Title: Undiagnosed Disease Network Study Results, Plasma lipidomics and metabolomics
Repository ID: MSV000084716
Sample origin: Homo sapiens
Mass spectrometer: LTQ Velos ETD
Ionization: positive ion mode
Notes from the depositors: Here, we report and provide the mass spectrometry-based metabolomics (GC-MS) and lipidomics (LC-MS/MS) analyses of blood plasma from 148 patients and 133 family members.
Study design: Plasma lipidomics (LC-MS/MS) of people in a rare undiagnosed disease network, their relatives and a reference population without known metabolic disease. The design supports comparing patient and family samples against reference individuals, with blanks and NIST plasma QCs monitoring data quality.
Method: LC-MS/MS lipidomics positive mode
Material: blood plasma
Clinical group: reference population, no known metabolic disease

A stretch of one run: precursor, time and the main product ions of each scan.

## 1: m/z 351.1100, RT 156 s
104.9926 41 / 123.0420 100 / 137.0577 22 / 143.0424 8 / 163.0740 12 / 165.0523 12 / 177.0881 17 / 179.0681 13 / 181.0842 18 / 186.9123 47 / 186.9961 62 / 187.0342 21 / 193.0840 28 / 204.0982 7 / 205.0839 10 / 207.0644 7 / 209.0796 12 / 221.2389 7 / 223.0950 17 / 237.1105 89 / 249.1144 9 / 249.1463 24 / 263.1265 27 / 263.1638 17 / 268.9140 30 / 269.0759 19 / 277.1421 9 / 283.2784 9 / 291.1202 62 / 291.1566 46 / 293.1364 26 / 319.1163 20 / 333.2043 16

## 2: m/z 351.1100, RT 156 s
123.1248 30 / 137.0793 10 / 163.0770 8 / 165.0325 9 / 177.1207 9 / 179.1560 8 / 181.0782 8 / 191.0833 9 / 193.1271 23 / 205.2388 10 / 209.1259 10 / 218.1823 5 / 221.2428 10 / 223.1628 6 / 233.2284 7 / 235.1068 15 / 237.1895 59 / 239.2737 5 / 241.0596 5 / 249.1041 30 / 251.1723 24 / 261.1519 5 / 263.2571 39 / 268.9983 71 / 273.2525 5 / 277.3425 20 / 279.2402 10 / 289.2311 12 / 291.2516 100 / 293.2379 36 / 305.2590 11 / 307.3736 10 / 309.1504 8 / 319.1059 42 / 319.8239 6 / 333.2419 70

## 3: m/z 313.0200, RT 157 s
123.0220 26 / 137.0504 24 / 138.0646 7 / 149.0437 7 / 169.1319 10 / 181.0960 84 / 183.1449 46 / 185.0697 17 / 195.0447 39 / 197.1183 17 / 205.1364 7 / 207.2030 8 / 209.1950 28 / 211.0670 10 / 213.0779 10 / 224.0924 7 / 225.1127 51 / 227.1023 9 / 231.0725 56 / 235.1512 7 / 237.1712 7 / 239.1533 31 / 241.1702 7 / 249.1664 10 / 253.1347 30 / 254.1707 7 / 255.1141 45 / 267.1388 22 / 269.0944 8 / 271.1416 11 / 277.0881 14 / 281.1838 15 / 285.1268 7 / 294.2435 8 / 295.1396 100 / 296.2365 10

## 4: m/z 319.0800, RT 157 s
97.0660 10 / 99.0797 7 / 145.0613 6 / 147.0782 11 / 148.9850 8 / 157.0312 18 / 158.1388 13 / 159.1279 11 / 161.0096 8 / 165.0597 8 / 175.1857 8 / 177.0971 7 / 199.0026 7 / 205.0800 35 / 215.1442 6 / 218.9832 14 / 229.1930 6 / 231.2105 32 / 233.0748 6 / 236.9809 29 / 243.0587 11 / 247.0789 9 / 257.1740 13 / 259.1241 78 / 261.1179 26 / 273.1754 11 / 275.1595 14 / 277.1514 17 / 283.1927 8 / 284.1517 11 / 287.1285 19 / 289.1677 6 / 291.1607 9 / 300.3543 6 / 301.1808 100 / 302.1014 50

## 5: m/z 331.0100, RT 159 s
98.9842 1 / 102.0168 1 / 103.0124 1 / 104.9924 7 / 128.9553 1 / 132.9874 2 / 147.0031 1 / 161.0187 1 / 164.9300 1 / 173.0197 2 / 175.0353 1 / 186.0591 1 / 197.0783 1 / 203.1061 1 / 215.1629 1 / 231.0611 1 / 235.1097 1 / 248.9671 1 / 249.0014 1 / 249.0328 1 / 249.0571 1 / 249.1079 2 / 251.9835 1 / 253.1193 1 / 262.9820 3 / 268.8636 1 / 271.0513 1 / 271.0917 3 / 273.1069 2 / 283.1099 1 / 292.2182 1 / 298.1296 2 / 298.9858 3 / 331.0118 100

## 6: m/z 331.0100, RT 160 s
137.1131 5 / 160.9671 5 / 165.0164 6 / 173.2159 5 / 175.0859 5 / 189.0407 6 / 197.0945 5 / 203.0803 16 / 211.1347 6 / 213.1186 6 / 215.0635 5 / 217.1362 7 / 225.1462 9 / 227.0563 13 / 231.2156 10 / 235.1523 5 / 243.2013 6 / 248.0804 8 / 249.0423 67 / 253.1032 22 / 256.1335 6 / 257.1330 6 / 263.0236 24 / 264.2090 5 / 267.2127 7 / 271.1030 37 / 273.1307 10 / 283.2018 6 / 285.2442 18 / 287.1951 12 / 295.1911 9 / 298.1109 26 / 299.0155 100 / 312.2040 17 / 313.1541 77 / 314.1637 20

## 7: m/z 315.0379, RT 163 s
123.1045 3 / 139.1015 2 / 169.1924 3 / 181.1634 7 / 211.2051 8 / 215.0173 3 / 217.2749 3 / 219.1588 4 / 223.1017 2 / 227.1726 9 / 233.1312 14 / 237.1044 2 / 255.1738 7 / 257.2440 2 / 267.2725 2 / 268.9671 11 / 270.9853 4 / 283.0517 100 / 287.2172 16 / 297.2310 47 / 298.2648 11

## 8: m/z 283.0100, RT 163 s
89.1051 31 / 111.0088 5 / 121.1408 4 / 123.1215 26 / 125.0480 4 / 133.1310 55 / 135.0251 8 / 137.0543 7 / 139.1386 7 / 151.1550 5 / 153.1291 11 / 169.0916 9 / 177.1013 53 / 179.1276 9 / 181.0119 6 / 183.1432 6 / 185.1897 6 / 195.1242 48 / 201.0305 4 / 205.0608 6 / 209.1176 61 / 211.0482 6 / 219.2190 4 / 221.1937 9 / 222.1668 4 / 223.1885 29 / 225.2175 27 / 237.1512 25 / 239.2079 13 / 241.1736 9 / 247.2360 11 / 251.1331 12 / 255.1928 11 / 264.1208 5 / 265.1462 100 / 265.9093 8

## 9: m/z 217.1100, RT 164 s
101.1062 2 / 105.1269 2 / 111.1380 4 / 121.1621 4 / 125.1039 2 / 129.0922 3 / 131.1063 5 / 135.0273 7 / 137.1651 2 / 143.0446 8 / 145.1266 3 / 147.1606 3 / 155.1057 22 / 156.1190 3 / 157.1996 11 / 158.1572 13 / 159.1714 16 / 161.1884 9 / 167.1584 2 / 173.0704 100 / 175.0854 23 / 176.0770 3 / 181.1892 3 / 185.2265 12 / 186.1864 2 / 199.1093 61 / 200.0595 10

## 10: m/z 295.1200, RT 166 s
123.0457 37 / 125.0873 5 / 137.1259 22 / 139.0782 4 / 149.1970 5 / 153.0594 4 / 165.0839 9 / 177.0260 4 / 179.0730 6 / 181.0773 36 / 191.0815 16 / 193.0806 8 / 195.1008 20 / 197.0635 3 / 205.0953 3 / 207.0840 28 / 209.1259 6 / 213.0843 3 / 217.1846 4 / 221.1693 6 / 223.1055 6 / 233.1738 8 / 234.2781 5 / 235.0871 34 / 237.1061 34 / 239.0967 4 / 241.2528 3 / 249.1822 17 / 251.1238 5 / 253.2190 9 / 259.1193 13 / 263.1556 9 / 267.1736 4 / 276.2161 9 / 277.1757 100 / 278.0210 5

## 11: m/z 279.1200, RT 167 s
109.0495 4 / 123.0093 7 / 125.1346 4 / 133.0972 6 / 137.1485 5 / 147.1387 3 / 151.1413 4 / 153.1313 3 / 163.1169 4 / 165.1103 5 / 167.1055 3 / 169.0438 3 / 177.1066 8 / 179.1613 4 / 181.0526 4 / 183.1046 3 / 191.0659 48 / 192.9663 5 / 195.1616 4 / 197.0092 6 / 201.0894 7 / 203.2268 6 / 205.0535 11 / 207.1376 3 / 215.0817 5 / 217.1820 7 / 219.1599 25 / 221.0894 16 / 223.1589 5 / 233.1019 21 / 235.1905 7 / 237.1812 6 / 243.2514 13 / 247.0920 6 / 251.2069 10 / 261.1418 100

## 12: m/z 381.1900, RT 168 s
123.0290 13 / 137.1188 12 / 179.0617 10 / 181.0579 7 / 191.0782 5 / 193.1023 22 / 195.1335 10 / 197.0554 4 / 207.1518 6 / 209.0704 41 / 221.0586 4 / 223.1125 22 / 233.2195 6 / 235.0941 7 / 237.1031 11 / 249.1129 8 / 251.0890 24 / 263.1921 6 / 265.2053 7 / 267.0705 45 / 277.1890 6 / 279.1880 6 / 281.0940 35 / 293.1545 32 / 299.0386 16 / 307.0928 12 / 309.2193 7 / 319.2070 7 / 321.1064 45 / 323.1057 17 / 335.2722 7 / 337.2174 4 / 345.1450 5 / 349.1967 9 / 363.2338 42 / 381.1855 100

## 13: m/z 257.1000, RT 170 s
109.1200 3 / 111.1512 4 / 123.0762 6 / 125.1020 3 / 127.1048 4 / 129.0396 3 / 131.0819 6 / 139.1675 10 / 147.1919 2 / 153.0757 4 / 155.1377 4 / 159.0665 69 / 161.2114 2 / 165.1845 3 / 167.0977 12 / 169.2181 13 / 175.1631 9 / 179.1083 8 / 183.1930 6 / 187.1021 3 / 191.1792 2 / 193.2136 4 / 196.1876 2 / 197.1758 16 / 199.1730 9 / 201.2123 4 / 207.1382 3 / 211.0852 27 / 215.1621 7 / 221.0729 8 / 223.1980 2 / 225.1986 14 / 229.2010 9 / 238.2874 6 / 239.1558 100 / 240.1105 22

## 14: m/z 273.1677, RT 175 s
111.0736 6 / 113.0921 6 / 123.1416 5 / 135.0699 3 / 145.0844 5 / 149.1743 3 / 151.1338 3 / 159.0713 5 / 163.1646 4 / 171.1200 10 / 173.2159 5 / 175.0693 5 / 177.1310 3 / 185.1710 9 / 187.1796 4 / 191.2204 6 / 195.1887 5 / 199.2142 7 / 201.1904 4 / 203.2066 4 / 209.1570 6 / 210.2626 3 / 211.1063 9 / 213.0882 30 / 215.0616 29 / 217.0408 3 / 225.2413 3 / 227.0948 27 / 229.1735 3 / 231.0909 21 / 241.1243 16 / 242.2704 3 / 245.1850 21 / 255.1171 100 / 256.0692 80 / 271.2115 2

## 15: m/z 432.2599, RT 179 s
109.1416 5 / 113.1097 5 / 114.0562 5 / 123.1119 8 / 137.0382 5 / 139.1069 5 / 167.2096 5 / 179.1206 5 / 191.1059 4 / 205.1327 5 / 229.2032 4 / 247.1928 5 / 301.2726 4 / 303.2433 7 / 313.1917 5 / 321.0938 5 / 329.2531 8 / 333.2459 6 / 345.2408 7 / 356.2205 7 / 358.2606 5 / 359.3322 6 / 369.2321 4 / 370.2491 7 / 373.2559 21 / 374.1986 5 / 375.2776 8 / 387.3457 13 / 388.1909 6 / 389.1429 7 / 391.4420 5 / 397.2628 13 / 398.2167 15 / 405.2024 5 / 415.1799 83 / 416.2286 100

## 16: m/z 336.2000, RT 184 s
84.9485 5 / 97.1296 19 / 101.0641 15 / 113.1075 6 / 115.0659 20 / 123.1481 16 / 125.1110 4 / 131.1099 14 / 137.1465 6 / 141.0882 10 / 142.1535 5 / 157.1783 4 / 164.1644 6 / 171.1930 7 / 173.1473 4 / 179.0742 7 / 189.2185 7 / 194.1371 4 / 204.2409 4 / 222.1838 8 / 246.1699 4 / 248.3015 7 / 269.1701 4 / 272.2442 3 / 273.1482 3 / 276.1904 13 / 277.1730 22 / 278.2182 5 / 285.1452 7 / 290.1794 13 / 291.1115 4 / 294.1873 4 / 300.3138 15 / 301.1779 17 / 318.1702 100 / 319.1693 49

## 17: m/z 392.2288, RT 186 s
95.0795 6 / 97.0290 20 / 99.0430 33 / 101.0419 10 / 111.0501 11 / 113.0404 32 / 115.0725 14 / 123.0943 11 / 125.1039 7 / 127.0838 10 / 141.1871 6 / 149.0097 6 / 157.1170 32 / 165.1507 6 / 167.1756 5 / 169.1322 6 / 171.0786 10 / 181.1097 5 / 185.0637 5 / 262.2494 9 / 280.1427 9 / 315.1736 5 / 329.2531 19 / 332.0117 10 / 333.0739 5 / 334.2763 7 / 337.0142 56 / 341.2279 13 / 346.3730 6 / 347.1679 8 / 356.2385 13 / 357.1499 34 / 373.3816 11 / 374.2616 56 / 375.1828 100 / 384.0634 7

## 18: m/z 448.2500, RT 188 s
97.0844 11 / 99.0535 15 / 101.0555 5 / 109.1330 12 / 111.1394 8 / 113.0273 16 / 115.0083 14 / 123.1220 14 / 125.0249 8 / 127.1165 6 / 137.1088 6 / 139.1467 7 / 141.0251 11 / 153.1233 5 / 157.0666 17 / 169.1276 19 / 171.1207 5 / 181.1023 7 / 187.1586 5 / 204.1318 7 / 215.1208 5 / 229.0729 7 / 243.1555 6 / 301.1870 6 / 318.2618 30 / 371.2020 17 / 381.2745 8 / 385.2608 11 / 388.1910 7 / 393.2264 5 / 397.2347 6 / 403.2200 14 / 412.3972 7 / 413.2168 40 / 430.3985 27 / 431.2187 100

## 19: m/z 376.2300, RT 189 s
97.1143 10 / 99.0204 31 / 109.0567 8 / 111.1023 8 / 113.0206 11 / 121.0971 3 / 123.0390 7 / 125.1653 6 / 127.0145 3 / 139.1283 4 / 141.1226 6 / 142.1515 2 / 155.1289 3 / 157.1166 43 / 165.1745 3 / 167.0098 3 / 169.0865 9 / 181.0807 3 / 183.1307 3 / 185.1197 2 / 201.1161 2 / 215.1410 2 / 246.2374 5 / 299.2135 9 / 301.0641 5 / 313.2305 6 / 316.2447 5 / 317.0708 3 / 325.2800 3 / 330.6581 2 / 331.2769 5 / 340.0051 3 / 341.2518 41 / 357.4355 5 / 358.3512 23 / 359.1720 100

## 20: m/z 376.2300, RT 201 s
95.0677 4 / 97.0857 11 / 99.0123 36 / 109.1341 4 / 111.1442 5 / 113.0141 8 / 115.1324 7 / 125.0467 6 / 139.1079 5 / 141.0776 4 / 153.0467 2 / 155.1258 3 / 157.0525 50 / 165.1823 2 / 169.1292 10 / 171.0591 3 / 181.1172 2 / 183.0750 3 / 185.2059 3 / 191.1601 3 / 195.1258 2 / 209.1457 10 / 246.2570 6 / 271.1742 4 / 285.1712 3 / 299.1675 8 / 301.0975 4 / 313.1403 9 / 316.2953 4 / 330.2687 2 / 331.2333 6 / 340.3719 4 / 341.1685 40 / 357.2439 3 / 358.2807 22 / 359.1867 100

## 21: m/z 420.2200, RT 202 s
99.0787 21 / 101.0234 7 / 109.0938 5 / 111.1071 11 / 113.1369 15 / 115.1362 9 / 123.1492 17 / 125.1414 10 / 131.1488 6 / 137.1480 6 / 139.1299 7 / 141.1370 10 / 155.0956 4 / 157.0271 22 / 159.0869 4 / 169.1323 9 / 171.0838 9 / 181.1564 6 / 213.1707 6 / 215.1242 4 / 243.0899 6 / 245.1346 5 / 273.1269 4 / 289.3376 5 / 290.1941 17 / 343.2158 11 / 357.1891 15 / 360.2712 9 / 369.3264 6 / 374.7168 7 / 375.3653 7 / 384.3172 10 / 385.1949 37 / 401.3665 11 / 402.3989 55 / 403.2366 100

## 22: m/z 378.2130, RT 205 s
83.0918 6 / 97.0994 33 / 99.0566 47 / 101.0550 22 / 109.0304 12 / 111.1287 20 / 113.0616 32 / 115.0996 48 / 123.1371 21 / 125.0789 8 / 127.1152 9 / 137.1525 10 / 139.1776 10 / 141.0535 24 / 142.1490 11 / 147.1718 7 / 157.0551 43 / 159.0738 7 / 169.0465 6 / 171.2065 7 / 176.9034 6 / 231.1060 9 / 248.1839 22 / 257.1383 6 / 275.2216 8 / 276.2314 6 / 287.0965 7 / 301.1700 9 / 311.2178 8 / 315.1699 21 / 318.2719 12 / 331.2573 6 / 342.2977 15 / 343.2200 23 / 360.1151 100 / 361.1659 90

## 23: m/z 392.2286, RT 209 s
97.0564 16 / 99.0429 25 / 101.0452 6 / 111.0690 10 / 113.0247 22 / 115.1209 14 / 121.1145 6 / 123.0144 11 / 125.1132 7 / 127.0319 7 / 139.1219 5 / 141.1393 7 / 149.1301 10 / 157.0093 27 / 167.1199 7 / 169.0893 6 / 171.0407 9 / 187.1805 5 / 215.0759 4 / 262.2553 8 / 280.1915 7 / 315.1049 4 / 317.2260 4 / 325.3801 4 / 329.1965 13 / 332.2162 11 / 333.2059 7 / 334.1532 5 / 341.1552 9 / 346.1823 4 / 347.3072 4 / 348.1819 4 / 357.2417 31 / 373.3003 10 / 374.2592 45 / 375.1744 100

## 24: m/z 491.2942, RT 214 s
99.0838 5 / 111.0555 8 / 113.0858 8 / 115.0287 8 / 123.1227 17 / 127.0984 5 / 139.1342 5 / 141.0588 7 / 153.1807 6 / 155.1609 6 / 157.0803 13 / 169.1214 4 / 185.1954 4 / 187.1780 4 / 215.1672 5 / 236.2707 6 / 285.2247 5 / 287.2695 5 / 304.1997 6 / 318.3304 7 / 319.2314 5 / 362.1675 34 / 415.3241 8 / 417.3035 6 / 418.2819 4 / 425.2377 5 / 429.2831 11 / 432.3103 22 / 434.4974 6 / 447.4766 7 / 456.2816 7 / 457.3347 28 / 460.3875 5 / 473.3203 12 / 474.4575 100 / 475.2653 61

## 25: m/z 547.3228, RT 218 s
245.2000 4 / 268.9452 5 / 271.2006 5 / 285.1610 5 / 301.1324 5 / 329.2495 6 / 343.1766 5 / 353.1997 6 / 354.8285 5 / 357.2254 8 / 361.3208 7 / 362.2832 5 / 415.1336 7 / 416.2066 6 / 417.2527 43 / 418.2739 11 / 427.3022 7 / 447.1560 5 / 449.0604 9 / 457.2802 5 / 459.2566 12 / 470.2446 7 / 471.3347 8 / 473.2180 5 / 483.3463 5 / 484.3703 9 / 487.2744 18 / 489.3810 14 / 501.3647 10 / 503.3614 10 / 511.3371 6 / 512.3350 18 / 515.3199 6 / 528.5704 29 / 529.3801 100 / 530.3041 87

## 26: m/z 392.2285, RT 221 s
97.0495 21 / 99.0513 29 / 101.0845 6 / 111.1246 13 / 113.0449 30 / 115.0121 25 / 121.0680 5 / 123.1534 17 / 125.0898 11 / 127.1220 8 / 131.1234 6 / 139.1322 5 / 141.1818 11 / 149.0651 10 / 151.1904 6 / 153.1408 6 / 157.0853 37 / 169.1567 10 / 185.1464 5 / 243.1210 7 / 262.2919 11 / 280.2379 6 / 315.2221 7 / 329.1252 16 / 330.1272 5 / 331.3203 8 / 332.2123 16 / 333.1172 6 / 334.3242 6 / 341.2383 12 / 346.3800 8 / 347.2557 9 / 356.1512 12 / 357.1777 32 / 374.3773 70 / 375.1976 100

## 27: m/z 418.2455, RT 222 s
102.0482 58 / 112.0820 61 / 113.9521 61 / 123.0808 98 / 137.0967 75 / 149.0247 71 / 153.0900 66 / 238.8160 96 / 254.0943 67 / 331.1701 69 / 336.9831 64 / 359.1549 74 / 359.1735 75 / 401.2327 76 / 401.3036 100

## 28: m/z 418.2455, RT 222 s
113.1229 9 / 123.1436 6 / 153.1515 4 / 157.2067 5 / 158.2050 4 / 207.2063 5 / 213.1462 5 / 223.0214 4 / 226.1194 4 / 249.2002 4 / 255.3073 4 / 275.2602 6 / 288.9414 5 / 301.2744 5 / 305.2770 6 / 319.1763 7 / 321.1404 5 / 329.3178 4 / 331.2554 6 / 342.2502 5 / 345.3791 5 / 356.2471 5 / 357.3156 4 / 359.1698 23 / 361.3345 10 / 363.3001 5 / 373.2714 9 / 374.3310 8 / 375.3523 15 / 377.3920 4 / 383.2606 31 / 384.2542 15 / 387.1432 4 / 391.3542 7 / 401.2265 100 / 402.2052 57

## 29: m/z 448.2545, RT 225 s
97.0905 18 / 99.0319 19 / 101.0653 10 / 109.1354 13 / 111.0351 14 / 113.1050 13 / 115.0878 20 / 123.0746 18 / 125.1148 6 / 127.1371 6 / 137.0786 6 / 139.1376 5 / 141.0620 15 / 153.0528 7 / 157.0538 16 / 169.0864 30 / 178.8980 5 / 183.1883 5 / 187.1434 8 / 204.1943 8 / 213.2051 5 / 243.2169 5 / 301.2774 6 / 318.2800 32 / 371.2162 15 / 381.3293 6 / 385.3367 15 / 388.2119 8 / 392.1391 14 / 397.3354 11 / 403.2779 17 / 411.4341 5 / 412.4318 8 / 413.2211 37 / 429.4647 15 / 431.2630 100

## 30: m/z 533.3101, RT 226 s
195.1604 7 / 229.2282 6 / 255.1379 9 / 271.1875 6 / 318.3187 12 / 329.2487 7 / 343.1435 10 / 345.3129 10 / 347.3070 9 / 359.2152 9 / 360.2382 8 / 401.1735 9 / 403.2357 33 / 413.3166 9 / 417.2620 8 / 419.3789 7 / 435.1575 13 / 445.3001 15 / 457.2574 6 / 469.2512 8 / 470.3287 8 / 473.2493 40 / 475.2866 17 / 487.4056 16 / 488.4211 9 / 489.3230 9 / 497.1745 14 / 498.2826 41 / 501.4798 25 / 503.0288 9 / 514.2825 10 / 515.3618 100 / 516.2819 61 / 524.2283 9 / 524.9412 41 / 527.5138 8

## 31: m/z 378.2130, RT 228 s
91.0554 9 / 95.0925 17 / 99.0776 57 / 101.1241 22 / 113.1079 32 / 115.0728 45 / 123.0531 27 / 141.0332 31 / 151.1313 9 / 157.1102 52 / 159.0976 6 / 169.2146 12 / 171.2211 11 / 187.0428 7 / 201.1170 6 / 213.2256 7 / 223.0958 8 / 231.2730 11 / 248.2607 36 / 256.9691 11 / 280.1791 6 / 289.1806 9 / 290.2643 21 / 301.1808 7 / 311.1957 10 / 315.2324 11 / 317.1750 7 / 318.1964 29 / 320.2210 6 / 332.3406 8 / 333.3934 11 / 342.1828 10 / 343.2167 31 / 360.1861 94 / 361.2650 100 / 369.8750 6

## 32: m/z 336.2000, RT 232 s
101.0609 8 / 123.0807 7 / 127.8698 5 / 131.0699 6 / 138.0917 5 / 148.0952 5 / 162.1271 7 / 188.0997 6 / 197.7970 6 / 199.2262 6 / 209.0016 6 / 209.0748 5 / 248.2024 6 / 301.1761 6 / 318.1381 7 / 318.2156 15 / 336.1982 100

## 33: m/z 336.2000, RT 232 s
83.0799 5 / 101.0354 7 / 109.0742 8 / 113.1177 9 / 115.0297 10 / 121.1396 4 / 131.1560 5 / 137.1270 4 / 141.1610 5 / 157.1611 4 / 171.1073 4 / 173.1931 4 / 182.1624 4 / 189.1412 4 / 191.0648 7 / 195.2436 4 / 222.1023 5 / 231.1475 5 / 236.2375 4 / 248.2922 8 / 269.2398 4 / 273.2202 6 / 276.1248 11 / 277.2288 6 / 278.2440 8 / 285.2073 4 / 290.2949 12 / 291.2631 12 / 292.1517 8 / 293.2513 6 / 294.3420 6 / 300.1701 13 / 301.2267 11 / 318.2610 100 / 319.1276 51 / 319.8498 5

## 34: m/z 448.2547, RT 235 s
97.0656 15 / 99.0950 18 / 101.1277 8 / 109.1202 15 / 111.1386 10 / 113.0900 15 / 115.0825 18 / 123.0340 20 / 125.0578 8 / 127.0855 6 / 139.1564 6 / 141.0531 10 / 143.1428 5 / 157.1072 18 / 165.1926 7 / 169.0980 34 / 171.0664 5 / 181.0790 6 / 187.1125 7 / 204.1455 8 / 229.1508 8 / 273.1637 5 / 301.2060 5 / 318.2010 39 / 371.1792 18 / 373.2190 5 / 385.2097 15 / 388.2906 8 / 392.1449 32 / 397.2537 6 / 401.3750 6 / 402.4245 5 / 403.3191 22 / 413.2240 39 / 429.3814 19 / 431.2512 100

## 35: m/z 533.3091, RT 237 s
243.1418 8 / 255.1171 9 / 269.0870 9 / 285.1223 8 / 291.2406 8 / 318.2445 18 / 329.1936 10 / 343.2834 10 / 345.2750 8 / 347.1663 10 / 349.2003 8 / 387.2610 9 / 403.2080 27 / 405.2550 10 / 415.2852 8 / 419.2138 16 / 433.3104 8 / 434.9865 10 / 445.1180 15 / 445.9671 8 / 451.1866 7 / 459.3245 9 / 470.3267 11 / 472.7460 8 / 473.3856 40 / 475.2909 19 / 487.4047 12 / 488.2762 12 / 489.3655 16 / 497.1911 16 / 498.3374 29 / 501.3658 14 / 514.6726 19 / 515.3589 100 / 516.2642 79 / 524.8343 41

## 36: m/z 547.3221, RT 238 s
123.1668 3 / 235.0909 4 / 245.0637 3 / 265.0663 3 / 277.2274 4 / 285.2641 4 / 303.2094 5 / 321.0681 3 / 341.2700 3 / 374.2170 4 / 377.2211 4 / 387.1129 2 / 401.2273 3 / 415.2968 3 / 417.1481 47 / 418.1769 20 / 427.3713 3 / 449.2089 7 / 453.2633 3 / 459.3352 8 / 465.1607 2 / 473.2870 4 / 483.7143 3 / 484.4608 4 / 487.2739 12 / 489.2770 7 / 501.3767 5 / 503.2379 4 / 511.1529 6 / 512.3865 8 / 515.3058 4 / 529.1991 100 / 530.3240 72 / 538.5573 4 / 541.9755 2 / 547.3204 56

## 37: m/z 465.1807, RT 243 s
331.1171 4 / 377.1196 3 / 387.1780 63 / 408.3420 4 / 409.1227 54 / 433.1384 100 / 447.2533 5

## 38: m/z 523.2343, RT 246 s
223.2045 9 / 237.1618 8 / 239.1668 7 / 251.1129 7 / 277.2925 9 / 279.2029 10 / 291.1951 8 / 293.1996 9 / 295.1817 12 / 305.2442 8 / 307.1971 7 / 309.2643 11 / 323.2448 13 / 335.2589 10 / 337.2017 12 / 349.3297 8 / 351.1975 12 / 363.1720 11 / 393.2073 21 / 407.2949 9 / 409.1047 18 / 421.3762 10 / 423.2612 10 / 425.0664 7 / 435.2109 20 / 447.4407 8 / 449.3895 9 / 463.2767 29 / 465.2522 100 / 477.4152 9 / 479.1155 8 / 487.3723 10 / 491.3263 9 / 504.4332 19 / 505.3412 82 / 506.3139 19

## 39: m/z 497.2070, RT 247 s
197.0464 14 / 301.0956 3 / 401.1940 46 / 409.1406 2 / 419.1592 100 / 419.8327 3 / 439.1203 3 / 440.1420 8 / 441.1151 7 / 447.1296 23 / 465.1385 59 / 479.1776 31

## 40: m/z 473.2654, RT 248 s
123.0236 7 / 183.1235 5 / 230.2704 13 / 243.1867 6 / 265.1908 7 / 267.1444 9 / 269.1742 7 / 279.2115 6 / 281.2011 6 / 283.1172 11 / 297.2433 6 / 299.1428 7 / 311.2209 8 / 313.2885 7 / 329.1937 6 / 341.2280 7 / 343.2043 22 / 369.2462 7 / 375.0810 11 / 385.0857 18 / 396.2825 9 / 397.3173 6 / 399.3577 7 / 409.2038 8 / 411.3733 6 / 413.2128 15 / 415.1845 10 / 417.3483 6 / 427.4129 13 / 428.4928 6 / 429.3625 6 / 437.3166 19 / 438.3277 15 / 454.3289 14 / 455.2951 100 / 456.3393 53
